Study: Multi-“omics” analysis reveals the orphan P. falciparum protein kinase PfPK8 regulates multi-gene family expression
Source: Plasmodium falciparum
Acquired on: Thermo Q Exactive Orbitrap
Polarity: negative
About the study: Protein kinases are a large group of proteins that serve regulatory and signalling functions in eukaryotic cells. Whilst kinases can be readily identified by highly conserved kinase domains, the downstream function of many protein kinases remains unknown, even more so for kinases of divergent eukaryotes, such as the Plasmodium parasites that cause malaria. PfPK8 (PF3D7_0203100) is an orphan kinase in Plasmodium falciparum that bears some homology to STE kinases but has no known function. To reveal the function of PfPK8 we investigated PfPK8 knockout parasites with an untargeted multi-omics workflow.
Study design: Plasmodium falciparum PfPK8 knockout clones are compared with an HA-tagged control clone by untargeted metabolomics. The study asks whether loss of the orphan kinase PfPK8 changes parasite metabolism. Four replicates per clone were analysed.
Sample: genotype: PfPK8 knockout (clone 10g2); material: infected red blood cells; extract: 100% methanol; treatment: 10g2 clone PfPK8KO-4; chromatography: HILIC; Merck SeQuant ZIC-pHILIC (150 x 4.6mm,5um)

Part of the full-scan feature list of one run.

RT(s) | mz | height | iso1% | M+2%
927 | 336.889 | 6.0e4 | - | -
927 | 388.077 | 6.0e4 | - | -
927 | 136.950 | 5.7e4 | - | -
927 | 445.016 | 5.6e4 | - | -
927 | 873.451 | 5.6e4 | - | -
927 | 378.013 | 5.6e4 | - | -
928 | 344.050 | 4.6e5 | 10 | -
928 | 254.913 | 3.6e5 | - | -
928 | 330.880 | 1.1e5 | - | -
928 | 532.840 | 1.0e5 | - | -
928 | 308.058 | 8.2e4 | - | -
928 | 317.041 | 8.0e4 | - | -
928 | 475.989 | 7.0e4 | - | -
928 | 634.059 | 5.9e4 | - | -
928 | 630.818 | 5.5e4 | - | -
928 | 268.983 | 5.5e4 | - | -
929 | 510.858 | 4.3e5 | - | -
929 | 334.880 | 3.6e5 | - | -
929 | 228.063 | 2.2e5 | - | -
929 | 424.966 | 1.6e5 | - | -
929 | 526.831 | 1.4e5 | - | -
929 | 236.903 | 1.3e5 | - | -
929 | 442.027 | 1.1e5 | - | -
929 | 432.856 | 9.8e4 | - | -
929 | 573.967 | 7.8e4 | - | -
929 | 732.036 | 6.9e4 | - | -
929 | 600.978 | 5.5e4 | - | -
930 | 608.836 | 2.8e5 | - | -
930 | 428.856 | 1.5e5 | - | -
930 | 196.895 | 1.5e5 | - | -
930 | 624.807 | 1.2e5 | - | -
930 | 413.216 | 1.1e5 | - | -
930 | 314.958 | 9.3e4 | - | -
930 | 534.805 | 6.8e4 | - | -
930 | 127.897 | 6.4e4 | - | -
930 | 540.005 | 5.1e4 | - | -
930 | 504.011 | 5.0e4 | - | -
930 | 722.785 | 4.6e4 | - | -
931 | 612.802 | 7.5e4 | - | -
931 | 806.757 | 6.4e4 | - | -
931 | 703.933 | 5.4e4 | - | -
932 | 869.313 | 7.9e4 | - | -
932 | 325.184 | 7.6e4 | - | -
932 | 415.846 | 6.8e4 | - | -
932 | 120.067 | 6.1e4 | - | -
933 | 804.789 | 1.1e5 | - | -
933 | 435.119 | 1.0e5 | - | -
933 | 416.846 | 8.3e4 | - | -
934 | 133.023 | 4.0e5 | - | -
934 | 706.812 | 1.8e5 | - | -
934 | 112.993 | 1.8e5 | - | -
934 | 316.869 | 1.5e5 | - | -
934 | 474.185 | 1.4e5 | - | -
934 | 390.955 | 1.3e5 | - | -
934 | 142.975 | 1.1e5 | - | -
934 | 588.858 | 1.1e5 | - | -
935 | 880.786 | 4.5e5 | - | -
935 | 176.919 | 4.1e5 | - | -
935 | 133.004 | 3.4e5 | - | -
935 | 312.026 | 2.0e5 | - | -
935 | 480.982 | 1.5e5 | - | -
935 | 97.974 | 1.4e5 | - | -
935 | 390.846 | 1.3e5 | - | -
935 | 615.977 | 1.1e5 | - | -
935 | 902.765 | 9.5e4 | - | -
936 | 840.310 | 3.7e5 | - | -
936 | 889.299 | 3.4e5 | - | -
936 | 978.761 | 2.5e5 | - | -
936 | 938.287 | 2.3e5 | - | -
936 | 742.334 | 2.1e5 | - | -
936 | 708.966 | 1.3e5 | - | -
936 | 166.975 | 1.2e5 | - | -
936 | 298.858 | 1.1e5 | - | -
936 | 517.999 | 9.6e4 | - | -
936 | 586.808 | 5.8e4 | - | -
936 | 1076.739 | 5.7e4 | - | -
938 | 420.022 | 4.6e5 | - | -
938 | 745.888 | 2.3e5 | - | -
938 | 794.875 | 2.2e5 | - | -
938 | 843.864 | 2.2e5 | - | -
938 | 696.899 | 1.3e5 | - | -
938 | 1085.252 | 1.3e5 | - | -
938 | 884.317 | 1.1e5 | - | -
938 | 933.307 | 1.1e5 | - | -
938 | 941.841 | 1.1e5 | - | -
938 | 791.321 | 3.2e5 | - | -
938 | 513.012 | 2.6e5 | - | -
938 | 490.881 | 2.2e5 | - | -
938 | 610.989 | 1.6e5 | - | -
938 | 112.994 | 1.4e5 | - | -
938 | 892.851 | 1.3e5 | - | -
938 | 806.942 | 1.1e5 | - | -
938 | 990.828 | 1.0e5 | - | -
938 | 835.329 | 5.6e4 | - | -
939 | 360.141 | 2.1e5 | - | -
939 | 210.963 | 1.6e5 | - | -
939 | 987.277 | 1.6e5 | - | -
940 | 202.012 | 1.3e5 | - | -
941 | 853.317 | 2.7e5 | - | -
941 | 755.341 | 1.9e5 | - | -
941 | 454.976 | 9.2e4 | - | -
941 | 116.007 | 7.9e4 | - | -
942 | 356.999 | 3.0e5 | - | -
942 | 804.329 | 2.6e5 | - | -
942 | 902.305 | 1.6e5 | - | -
942 | 314.958 | 9.4e4 | - | -
943 | 825.851 | 4.7e5 | - | -
943 | 923.828 | 3.4e5 | - | -
943 | 776.862 | 2.5e5 | - | -
943 | 874.839 | 2.1e5 | - | -
943 | 896.360 | 1.7e5 | - | -
943 | 1021.804 | 1.5e5 | - | -
943 | 945.348 | 1.3e5 | - | -
943 | 473.189 | 9.9e4 | - | -
943 | 127.897 | 6.5e4 | - | -
944 | 259.022 | 4.7e5 | - | -
944 | 868.893 | 4.5e5 | - | -
944 | 966.869 | 3.6e5 | - | -
944 | 798.383 | 2.6e5 | 12 | -
944 | 847.372 | 2.0e5 | - | -
944 | 1064.847 | 1.6e5 | - | -
944 | 749.853 | 9.7e4 | - | -
944 | 847.829 | 6.1e4 | - | -
944 | 809.374 | 6.0e4 | - | -
945 | 219.978 | 3.0e5 | - | -
945 | 749.395 | 2.5e5 | - | -
945 | 140.024 | 2.2e5 | - | -
945 | 140.003 | 2.0e5 | - | -
945 | 700.406 | 1.6e5 | - | -
945 | 194.919 | 1.0e5 | - | -
945 | 653.842 | 7.5e4 | - | -
946 | 307.115 | 1.6e5 | - | -
946 | 939.402 | 1.6e5 | - | -
946 | 1107.890 | 1.6e5 | - | -
946 | 917.882 | 1.5e5 | - | -
946 | 1037.378 | 1.0e5 | - | -
946 | 1015.857 | 9.3e4 | - | -
946 | 1086.364 | 7.9e4 | - | -
946 | 651.418 | 7.9e4 | - | -
946 | 1205.867 | 6.6e4 | - | -
946 | 781.907 | 6.1e4 | - | -
946 | 269.599 | 5.7e4 | - | -
947 | 721.927 | 1.9e5 | - | -
947 | 819.904 | 1.9e5 | - | -
947 | 890.414 | 1.6e5 | - | -
947 | 988.390 | 1.2e5 | - | -
947 | 960.923 | 8.6e4 | - | -
947 | 830.896 | 7.6e4 | - | -
947 | 1150.932 | 7.5e4 | - | -
947 | 266.968 | 7.4e4 | - | -
947 | 1031.894 | 6.4e4 | - | -
947 | 141.009 | 5.9e4 | - | -
947 | 638.184 | 5.4e4 | - | -
947 | 879.885 | 5.2e4 | - | -
947 | 853.402 | 5.2e4 | - | -
947 | 782.891 | 4.6e4 | - | -
948 | 911.935 | 4.7e5 | 11 | -
948 | 715.981 | 4.6e5 | 14 | 7
948 | 540.206 | 2.3e5 | - | -
948 | 1009.911 | 2.1e5 | - | -
948 | 857.000 | 1.9e5 | - | -
948 | 1052.955 | 1.5e5 | - | -
948 | 792.436 | 1.5e5 | - | -
948 | 841.426 | 1.4e5 | - | -
948 | 168.991 | 1.1e5 | - | -
948 | 862.946 | 1.1e5 | - | -
948 | 246.146 | 8.2e4 | - | -
948 | 416.190 | 7.9e4 | - | -
948 | 933.454 | 7.0e4 | - | -
948 | 1058.905 | 6.9e4 | - | -
948 | 457.889 | 6.5e4 | - | -
948 | 928.875 | 6.4e4 | - | -
948 | 732.919 | 6.1e4 | - | -
948 | 742.541 | 4.9e4 | - | -
949 | 379.008 | 2.2e5 | - | -
949 | 618.004 | 2.0e5 | - | -
949 | 954.977 | 2.0e5 | - | -
949 | 140.021 | 1.7e5 | - | -
949 | 386.016 | 1.2e5 | - | -
949 | 743.449 | 1.2e5 | - | -
949 | 759.023 | 1.2e5 | - | -
949 | 890.871 | 9.7e4 | - | -
949 | 596.943 | 8.0e4 | - | -
949 | 1031.434 | 7.9e4 | - | -
949 | 555.865 | 7.8e4 | - | -
949 | 112.997 | 7.7e4 | - | -
949 | 694.460 | 7.1e4 | - | -
949 | 760.386 | 6.9e4 | - | -
949 | 982.446 | 6.3e4 | - | -
949 | 998.022 | 5.1e4 | - | -
949 | 971.914 | 5.1e4 | - | -
949 | 884.469 | 5.1e4 | - | -
949 | 1080.424 | 5.0e4 | - | -
949 | 901.406 | 4.7e4 | - | -
950 | 476.984 | 2.6e5 | - | -
950 | 328.115 | 1.2e5 | - | -
950 | 1095.996 | 4.8e4 | - | -
951 | 357.949 | 2.0e5 | - | -
951 | 694.919 | 1.8e5 | - | -
951 | 933.913 | 1.0e5 | - | -
